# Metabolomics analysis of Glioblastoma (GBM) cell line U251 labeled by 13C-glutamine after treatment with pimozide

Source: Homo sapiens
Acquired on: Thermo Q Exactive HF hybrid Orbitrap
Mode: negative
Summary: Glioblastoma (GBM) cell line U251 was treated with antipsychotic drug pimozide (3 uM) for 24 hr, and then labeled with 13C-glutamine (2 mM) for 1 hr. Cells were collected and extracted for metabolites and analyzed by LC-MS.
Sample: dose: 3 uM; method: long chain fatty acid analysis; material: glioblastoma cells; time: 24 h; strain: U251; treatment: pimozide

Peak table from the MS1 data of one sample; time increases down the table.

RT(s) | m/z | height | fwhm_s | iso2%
423 | 494.182 | 1.7e5 | 14 | -
424 | 281.176 | 1.8e5 | 10 | -
425 | 201.150 | 1.8e5 | 6 | -
425 | 286.239 | 1.4e5 | 4 | -
426 | 549.102 | 1.2e5 | 5 | -
426 | 654.421 | 3.3e5 | 3 | 11
426 | 329.048 | 1.3e5 | 5 | -
427 | 380.248 | 1.0e5 | 5 | -
428 | 394.264 | 9.4e4 | 4 | -
428 | 376.216 | 3.4e5 | 4 | -
428 | 461.183 | 9.8e4 | 6 | -
429 | 242.213 | 2.9e5 | 4 | -
429 | 411.239 | 2.1e5 | 8 | -
429 | 558.121 | 1.5e5 | 10 | -
430 | 421.143 | 5.8e5 | 9 | -
430 | 475.197 | 2.3e5 | 9 | -
430 | 423.140 | 1.8e5 | 9 | -
430 | 337.030 | 9.6e4 | 92 | -
430 | 623.118 | 1.8e5 | 3 | -
430 | 549.794 | 1.7e5 | 3 | -
430 | 448.163 | 1.1e5 | 8 | -
430 | 422.146 | 1.3e5 | 9 | -
430 | 544.103 | 1.5e5 | 10 | -
430 | 274.095 | 1.6e5 | 7 | -
430 | 437.025 | 1.3e5 | 175 | -
430 | 423.007 | 1.3e5 | 105 | -
430 | 550.295 | 9.8e4 | 4 | -
430 | 236.971 | 9.3e4 | 204 | -
431 | 325.202 | 1.4e5 | 4 | -
431 | 478.757 | 8.8e4 | 4 | -
432 | 223.134 | 2.8e5 | 10 | -
433 | 281.143 | 2.7e5 | 4 | -
433 | 431.100 | 3.6e5 | 6 | -
434 | 432.102 | 9.8e4 | 6 | -
435 | 209.155 | 1.1e5 | 9 | -
436 | 353.049 | 3.1e5 | 5 | -
436 | 269.122 | 1.2e5 | 8 | -
436 | 279.160 | 9.6e4 | 11 | -
437 | 526.361 | 2.2e5 | 4 | 7
437 | 389.182 | 1.9e5 | 10 | -
437 | 613.395 | 1.8e5 | 4 | -
437 | 375.166 | 2.1e5 | 10 | -
438 | 181.124 | 8.7e4 | 6 | -
439 | 374.291 | 2.8e5 | 4 | -
439 | 360.276 | 2.7e5 | 4 | -
439 | 540.377 | 1.6e5 | 4 | -
439 | 429.081 | 1.2e5 | 4 | -
440 | 279.127 | 1.1e5 | 4 | -
441 | 265.158 | 9.4e4 | 5 | -
441 | 515.226 | 2.0e5 | 3 | -
442 | 440.206 | 3.0e5 | 3 | -
443 | 307.156 | 4.0e5 | 5 | -
444 | 455.014 | 1.2e5 | 169 | -
444 | 356.997 | 1.1e5 | 157 | -
444 | 341.179 | 9.6e4 | 4 | -
444 | 412.218 | 1.4e5 | 3 | -
444 | 356.171 | 1.4e5 | 5 | -
444 | 297.171 | 6.7e5 | 5 | -
444 | 361.164 | 2.7e5 | 6 | -
444 | 375.181 | 1.4e5 | 5 | -
445 | 236.106 | 5.7e5 | 5 | -
445 | 221.155 | 4.1e5 | 5 | -
445 | 287.013 | 9.9e4 | 148 | -
445 | 669.433 | 1.8e5 | 4 | -
445 | 310.175 | 1.5e5 | 7 | -
445 | 298.174 | 1.3e5 | 5 | -
445 | 393.101 | 9.2e4 | 6 | -
445 | 215.166 | 6.6e5 | 5 | -
445 | 668.429 | 4.4e5 | 4 | -
445 | 360.276 | 2.5e5 | 4 | -
445 | 587.358 | 2.2e5 | 4 | -
445 | 220.147 | 1.2e5 | 5 | -
445 | 329.154 | 1.1e5 | 5 | -
445 | 407.169 | 1.1e5 | 5 | -
445 | 296.998 | 9.3e4 | 220 | -
446 | 484.268 | 5.1e5 | 3 | -
446 | 374.291 | 3.1e5 | 4 | -
446 | 658.364 | 1.2e5 | 3 | -
446 | 498.284 | 4.4e5 | 3 | -
446 | 485.272 | 1.3e5 | 3 | -
446 | 194.083 | 1.2e5 | 8 | -
447 | 320.998 | 1.0e5 | 129 | -
447 | 213.150 | 5.3e5 | 7 | -
447 | 549.104 | 4.1e5 | 3 | 9
447 | 299.187 | 2.1e5 | 37 | -
447 | 215.129 | 1.4e5 | 8 | -
448 | 305.004 | 1.2e5 | 171 | -
448 | 300.992 | 9.0e4 | 179 | -
448 | 418.318 | 2.3e5 | 4 | -
448 | 404.302 | 2.4e5 | 4 | -
449 | 570.388 | 1.1e5 | 7 | -
449 | 270.125 | 1.2e5 | 4 | -
449 | 644.377 | 9.1e4 | 4 | -
450 | 272.169 | 1.3e5 | 7 | -
450 | 284.053 | 4.2e5 | 5 | -
450 | 354.088 | 1.4e5 | 5 | -
450 | 500.354 | 2.3e5 | 4 | -
451 | 329.197 | 1.9e5 | 7 | -
451 | 556.327 | 3.1e5 | 3 | -
451 | 636.375 | 2.2e5 | 3 | -
